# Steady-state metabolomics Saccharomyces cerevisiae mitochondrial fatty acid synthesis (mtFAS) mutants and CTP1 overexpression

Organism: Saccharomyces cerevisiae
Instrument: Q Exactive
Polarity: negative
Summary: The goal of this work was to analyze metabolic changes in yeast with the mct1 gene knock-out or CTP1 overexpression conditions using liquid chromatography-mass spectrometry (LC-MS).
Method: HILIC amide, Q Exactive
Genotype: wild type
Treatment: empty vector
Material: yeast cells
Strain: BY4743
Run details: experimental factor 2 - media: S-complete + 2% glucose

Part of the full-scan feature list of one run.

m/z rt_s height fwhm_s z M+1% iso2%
191.094 126 3.1e6 6 - - -
176.083 126 3.1e6 6 - - -
143.037 126 2.7e6 2 - - -
215.094 126 2.3e6 6 - - -
121.060 126 2.0e6 6 - - -
780.476 126 1.9e6 4 - - -
131.062 126 1.7e6 5 - - -
150.989 127 6.9e6 3 - - -
121.030 127 6.3e6 2 - - -
226.007 127 6.2e6 3 - - -
227.005 127 5.5e6 3 - - -
167.062 127 4.7e6 2 - - -
771.530 127 7.4e6 4 1 46 17
697.394 127 6.9e6 3 1 27 -
774.530 127 5.9e6 4 1 57 19
686.477 127 5.3e6 3 1 37 20
724.413 127 3.5e6 3 - - -
115.077 127 2.1e6 3 - - -
706.467 127 1.9e6 3 1 37 -
692.451 127 1.5e6 4 - - -
788.545 128 7.6e6 3 1 48 12
82.030 128 5.3e6 2 - - -
480.311 128 2.3e6 2 - - -
632.430 128 2.0e6 5 1 50 -
826.492 128 1.6e6 4 1 37 -
135.057 128 4.4e6 16 - - -
604.399 128 2.5e6 3 1 29 -
192.078 128 1.7e6 13 - - -
492.310 129 1.9e6 4 - - -
689.452 129 1.7e6 3 - - -
121.030 130 3.0e6 2 - - -
134.895 130 2.6e6 2 - - -
496.269 130 8.1e6 6 1 26 -
82.041 130 1.8e6 2 - - -
618.309 130 4.3e6 4 1 27 -
435.252 130 2.3e6 5 - - -
138.971 132 2.2e6 4 - - -
464.278 132 5.4e6 6 1 23 -
537.331 132 1.6e6 3 - - -
599.321 132 1.5e6 3 - - -
597.305 132 5.1e6 7 1 30 -
540.330 132 1.8e6 2 - - -
121.030 132 5.8e6 2 - - -
124.992 132 3.5e6 3 - - -
135.971 132 3.4e6 2 - - -
84.951 132 1.7e6 4 - - -
122.036 133 5.9e6 3 - - -
82.030 133 4.3e6 4 - - -
82.041 133 2.9e6 3 - - -
93.046 133 1.5e6 7 - - -
91.034 134 2.5e6 6 - - -
186.067 134 1.7e6 15 - - -
139.052 134 1.7e6 10 - - -
297.148 134 1.5e6 2 - - -
121.030 134 4.5e6 2 - - -
98.025 134 2.4e6 17 - - -
407.220 135 6.8e6 7 1 21 -
121.030 135 3.8e6 1 - - -
943.580 135 2.3e6 2 1 46 -
558.331 135 2.2e6 6 1 28 -
569.273 135 9.5e6 6 1 30 -
452.280 135 7.9e6 5 1 28 -
164.065 135 5.3e6 10 - - -
554.310 135 3.6e6 3 1 32 -
241.073 135 3.2e6 16 - - -
528.286 135 3.2e6 2 - - -
480.299 135 1.5e6 9 - - -
122.036 136 5.6e6 1 - - -
97.041 136 4.6e6 13 - - -
94.030 136 2.0e6 15 - - -
519.320 136 2.0e6 7 1 33 -
174.067 136 3.7e6 16 - - -
117.046 136 2.5e6 29 - - -
190.062 136 2.1e6 16 - - -
188.083 136 1.7e6 9 - - -
180.078 136 1.6e6 16 - - -
134.895 136 5.5e6 2 - - -
180.842 136 5.4e6 2 - - -
178.844 136 4.6e6 2 - - -
121.030 136 3.5e6 7 - - -
144.046 136 2.7e6 3 - - -
345.051 136 2.6e6 2 - - -
110.976 136 2.4e6 9 - - -
80.917 136 1.9e6 1 - - -
219.089 137 1.5e6 9 - - -
150.067 137 8.1e6 8 - - -
122.036 137 7.4e6 2 1 6 -
82.030 137 4.8e6 3 - - -
82.041 137 3.2e6 4 - - -
147.057 137 2.1e6 8 - - -
149.072 137 1.6e6 15 - - -
612.315 137 2.3e6 6 1 37 -
113.025 138 1.9e6 12 - - -
82.030 138 5.3e6 1 - - -
509.300 138 1.7e6 4 - - -
357.155 139 8.5e6 8 - - -
101.025 139 4.7e6 11 - - -
424.247 139 3.9e6 6 1 31 -
333.111 139 3.6e6 5 - - -
277.123 139 2.4e6 7 - - -
526.315 139 2.2e6 4 1 25 -
512.299 139 2.1e6 4 1 25 -
397.060 139 1.6e6 3 - - -
71.014 139 1.5e6 12 - - -
273.089 139 5.9e6 11 1 20 -
85.030 139 2.3e6 10 - - -
138.068 139 3.8e6 8 - - -
358.159 139 1.5e6 3 - - -
131.041 140 1.6e6 1 - - -
193.073 140 1.5e6 7 - - -
187.099 141 1.5e6 6 - - -
92.034 141 1.5e6 8 - - -
129.034 142 2.0e6 5 - - -
146.073 142 8.4e6 8 - - -
123.057 142 7.6e6 30 - - -
162.068 142 6.7e6 28 - - -
82.030 142 6.1e6 2 - - -
108.057 142 4.8e6 15 - - -
115.031 142 4.6e6 8 - - -
119.062 142 3.8e6 8 - - -
106.045 142 3.7e6 4 - - -
79.030 142 2.8e6 9 - - -
170.073 142 2.7e6 8 - - -
197.083 142 2.4e6 15 1 24 -
178.062 142 2.4e6 7 - - -
103.031 142 1.8e6 2 - - -
129.046 142 1.8e6 7 - - -
119.049 142 1.8e6 7 - - -
185.083 143 6.4e6 8 1 14 -
121.030 144 4.6e6 2 - - -
344.144 144 2.6e6 2 - - -
135.068 144 3.9e6 2 - - -
165.078 144 2.3e6 8 - - -
135.971 144 2.2e6 1 - - -
94.005 144 1.5e6 3 - - -
82.041 144 5.3e6 6 - - -
134.073 144 3.7e6 13 - - -
103.018 144 1.5e6 5 - - -
178.844 144 8.8e6 2 - - -
180.842 144 8.2e6 2 - - -
335.108 144 1.7e6 11 - - -
97.005 145 2.6e6 2 - - -
82.041 145 5.9e6 4 - - -
333.111 145 4.8e6 5 - - -
123.068 145 1.6e6 8 - - -
281.248 146 1.8e6 15 - - -
121.030 146 4.9e6 3 - - -
150.068 147 7.8e6 2 - - -
96.057 147 6.8e6 7 - - -
253.121 147 2.9e6 1 - - -
106.037 147 2.8e6 2 - - -
280.132 147 2.0e6 1 - - -
268.132 147 1.6e6 6 - - -
188.047 147 1.5e6 2 - - -
228.053 147 1.4e6 2 - - -
118.005 147 2.9e6 1 - - -
108.040 147 3.8e6 4 - - -
107.038 148 3.9e6 1 - - -
77.014 148 2.1e6 5 - - -
82.030 148 3.4e6 2 - - -
78.919 148 3.5e6 3 - - -
121.030 149 5.9e6 3 - - -
80.917 149 3.2e6 7 - - -
131.072 149 2.0e6 2 - - -
271.228 149 3.5e6 2 - - -
173.118 149 1.7e6 8 - - -
96.964 149 2.7e6 15 - - -
116.051 149 1.4e6 7 - - -
173.083 150 1.0e7 3 - - -
252.100 150 9.2e6 2 1 15 -
200.094 150 8.7e6 4 - - -
161.084 150 8.0e6 6 - - -
174.079 150 6.5e6 4 - - -
82.041 150 6.2e6 2 - - -
239.105 150 6.0e6 4 - - -
188.094 150 5.9e6 1 - - -
227.105 150 5.3e6 2 - - -
266.116 150 5.0e6 2 - - -
158.073 150 4.9e6 3 - - -
201.078 150 4.8e6 4 - - -
162.079 150 4.5e6 9 - - -
264.100 150 4.4e6 4 - - -
82.030 150 4.3e6 3 - - -
81.046 150 4.3e6 3 - - -
243.100 150 4.3e6 4 - - -
224.094 150 4.1e6 6 - - -
251.105 150 3.8e6 6 - - -
226.074 150 3.8e6 8 - - -
204.089 150 3.7e6 9 - - -
201.090 150 3.7e6 10 - - -
135.057 150 3.7e6 1 - - -
222.079 150 3.6e6 1 - - -
229.084 150 3.3e6 27 - - -
278.116 150 3.3e6 4 - - -
249.089 150 3.3e6 2 - - -
255.100 150 3.3e6 10 - - -
208.063 150 3.1e6 3 - - -
254.116 150 3.1e6 1 - - -
240.089 150 2.9e6 2 - - -
291.111 150 2.8e6 2 - - -
